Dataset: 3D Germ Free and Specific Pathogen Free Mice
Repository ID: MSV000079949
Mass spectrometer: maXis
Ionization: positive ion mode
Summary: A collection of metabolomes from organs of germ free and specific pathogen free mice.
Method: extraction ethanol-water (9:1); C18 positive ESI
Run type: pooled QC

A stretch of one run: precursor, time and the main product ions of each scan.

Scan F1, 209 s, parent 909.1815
mz = np.array([209.8267,279.0892,301.0748,595.1227,596.1158,604.6144,613.1325,614.1345,615.1249,616.1166,631.1459,632.1005,632.1429,633.0877])
intensity = np.array([10,12,43,27,13,11,100,37,11,15,42,11,21,35])

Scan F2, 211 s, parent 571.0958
mz = np.array([96.0689,146.0692,147.0794,156.0128,226.0278,283.2843,286.7443,293.0114,301.0728,302.0745,303.0653,366.0897,420.9110,473.0180])
intensity = np.array([7,6,6,6,7,6,8,27,100,14,6,6,7,7])

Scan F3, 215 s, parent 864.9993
mz = np.array([156.0092,271.0322,293.0114,293.0665,540.9458,592.9730,594.9728,595.9774,596.9740,598.9808,612.9835,613.8053,613.9860,614.9880])
intensity = np.array([6,11,11,6,7,9,100,32,18,6,11,6,7,15])

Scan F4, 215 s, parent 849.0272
mz = np.array([92.0507,210.1580,271.0318,293.0139,303.0711,307.2262,308.9868,309.9857,310.9867,472.0109,579.0117,580.9952,597.0188,599.0106])
intensity = np.array([11,11,47,21,11,11,100,12,26,12,36,14,28,16])

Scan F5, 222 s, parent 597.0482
mz = np.array([116.0262,121.0882,136.0357,148.0527,184.0075,279.0876,299.0263,300.0306,301.0230,302.0365,317.1771,337.2028,359.0080,372.9947])
intensity = np.array([8,8,10,8,39,9,100,17,16,9,9,8,8,15])

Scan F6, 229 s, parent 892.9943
mz = np.array([156.0145,285.0216,287.0164,307.0049,322.9715,328.9828,477.4944,606.9747,608.9746,624.9908,625.0555,626.0020,626.9855,628.9925])
intensity = np.array([27,100,30,25,30,30,17,34,17,48,15,29,25,16])

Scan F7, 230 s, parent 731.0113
mz = np.array([156.0126,285.0211,286.0228,287.0177,288.0193,446.0012,446.9973,606.9788,608.9788,624.9908,625.9935,626.9877,627.9915,628.9866])
intensity = np.array([12,100,12,38,5,5,7,11,9,33,14,22,6,10])

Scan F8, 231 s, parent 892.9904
mz = np.array([157.0142,285.0205,287.0174,307.0050,376.9986,469.9703,482.9808,483.4884,606.9802,608.9757,624.9902,625.9852,626.9901,627.9913])
intensity = np.array([19,100,51,21,19,21,35,19,30,20,78,27,27,23])

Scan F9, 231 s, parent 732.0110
mz = np.array([156.0120,285.0208,286.0236,287.0164,288.0215,312.9981,445.9984,606.9806,608.9828,624.9916,625.9927,626.9879,627.9880,628.9869])
intensity = np.array([12,100,21,50,8,7,7,13,7,37,9,24,7,7])

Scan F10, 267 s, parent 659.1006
mz = np.array([300.1877,311.0858,311.1171,321.1546,347.1120,349.0396,350.0408,351.0381,351.2202,352.0330,353.0885,360.2558,635.5098,659.1046])
intensity = np.array([10,22,12,10,13,100,40,19,9,11,27,12,13,27])

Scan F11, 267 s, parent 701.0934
mz = np.array([232.9726,311.0767,333.0625,334.0699,335.0614,355.0421,356.0479,357.0422,367.1478,369.0433,385.0459,393.1820,659.0945,660.1010])
intensity = np.array([6,9,40,8,9,100,15,8,5,6,11,5,8,8])

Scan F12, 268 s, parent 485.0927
mz = np.array([92.0495,156.0111,156.0777,158.0054,201.8982,234.1756,245.1062,311.0804,312.0853,330.0481,367.0376,368.0346,385.0477,386.0471])
intensity = np.array([15,12,11,10,10,12,14,100,42,11,15,12,73,15])
